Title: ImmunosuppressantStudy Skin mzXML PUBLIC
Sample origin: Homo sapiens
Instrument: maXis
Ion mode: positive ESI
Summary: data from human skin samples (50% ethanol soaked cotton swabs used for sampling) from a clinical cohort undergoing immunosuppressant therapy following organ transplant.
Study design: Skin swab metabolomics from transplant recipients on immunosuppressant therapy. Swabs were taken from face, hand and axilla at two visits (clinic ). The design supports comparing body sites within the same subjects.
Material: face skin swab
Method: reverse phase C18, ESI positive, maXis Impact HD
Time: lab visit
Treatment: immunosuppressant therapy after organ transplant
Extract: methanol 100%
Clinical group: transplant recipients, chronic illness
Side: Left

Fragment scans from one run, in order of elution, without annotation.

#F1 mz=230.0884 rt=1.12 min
strong (>30%): 151.0395
medium (5-30%): 95.0489 105.0359 150.9929 151.0723 152.0423 171.0284 189.0485 190.0932 197.0473
weak (<5%): 108.0248

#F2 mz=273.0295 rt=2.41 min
strong (>30%): 92.0499 108.0443
medium (5-30%): 105.0680 109.0497 110.0597 116.0283 156.0123 159.0371
weak (<5%): 80.0494 91.0532 95.0409 107.0156 108.0751 130.9928 135.0072 155.0840 157.9978 163.0756 193.1198 201.0480 270.2703 271.0402

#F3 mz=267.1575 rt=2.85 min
strong (>30%): 267.1570
medium (5-30%): 119.0870 128.0652 129.0689 130.0748 131.0498 131.0827 133.1019 145.0614 156.0556 158.0712 159.0812 161.0590 170.0720 171.0814 172.0326 173.0609 187.0744 203.0681 204.0811 249.1101 249.1440

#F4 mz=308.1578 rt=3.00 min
strong (>30%): 97.0621 99.0150 107.0507 133.0659 134.9887 135.0804 137.0674 143.0902 156.0950 159.1276 175.0179 178.1085 181.0494 193.0645 199.1073 215.0111 217.1187 223.0968 228.0303 271.7719 289.1469 291.1584

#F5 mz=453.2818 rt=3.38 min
strong (>30%): 453.2813
medium (5-30%): 107.0527 109.0640 111.0768 151.0385 161.0702 175.0389 182.0570 233.1156 242.1102 247.0996 254.1024 337.1525 337.1941 345.1626 351.1728 360.0759 387.0841 433.2155 435.2760 451.2425 451.2614

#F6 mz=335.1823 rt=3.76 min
strong (>30%): 335.1821
medium (5-30%): 95.0868 97.0276 97.0668 98.0582 111.0810 114.1027 149.0602 151.0336 162.0929 167.0680 183.0564 226.0014 232.0412 241.1536 247.0589 257.1002 267.0592 273.1457 303.0115 318.1895 333.2153

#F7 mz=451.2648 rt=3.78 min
strong (>30%): 449.2506 451.2643
medium (5-30%): 119.0499 148.1207 161.0980 163.0756 205.1274 207.1044 227.1237 233.1163 245.1379 251.1292 280.0777 299.0960 333.1664 335.1490 335.1851 373.2000 393.1919 405.2163 433.2536 449.2135

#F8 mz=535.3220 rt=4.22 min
strong (>30%): 533.2977 535.3250
medium (5-30%): 79.0530 135.0836 141.0833 149.0992 193.0508 193.0868 209.0800 229.1494 266.8406 294.1821 295.1001 315.1353 325.1043 335.1447 353.1043 377.1939 419.1914 439.1053 461.2509 533.2322

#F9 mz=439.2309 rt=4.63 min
strong (>30%): 439.2308
medium (5-30%): 80.0583 91.0570 93.0710 125.0981 133.0682 135.0789 147.0762 153.0669 155.0864 159.0848 165.1650 193.0977 195.1011 229.0508 231.1320 251.1227 256.8544 261.1457 359.2224 436.2736 437.2513

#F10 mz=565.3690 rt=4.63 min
strong (>30%): 563.3658 565.3691
medium (5-30%): 99.0467 139.0473 177.0539 178.0606 179.1038 217.0980 224.1018 227.1289 251.1252 265.1396 291.1345 293.1259 309.1789 360.1401 421.2456 449.2913 519.3221 562.3484 563.2495 563.5264

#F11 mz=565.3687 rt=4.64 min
strong (>30%): 563.3641 565.3702
medium (5-30%): 147.1155 151.0816 166.1031 177.0538 180.0833 189.1142 217.1394 219.1029 223.1411 233.1528 267.1548 351.1718 363.2192 421.2429 448.2797 449.2831 473.7343 545.3461 547.3552 562.3353

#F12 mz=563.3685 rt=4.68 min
strong (>30%): 563.3708
medium (5-30%): 145.0280 179.1092 219.1015 246.1534 249.1159 249.1454 267.1561 371.1474 503.3036 505.3156 561.3388
weak (<5%): 153.0979 177.0581 179.0683 183.1419 291.1227 293.1956 321.1690 363.2099 389.1204 560.2993
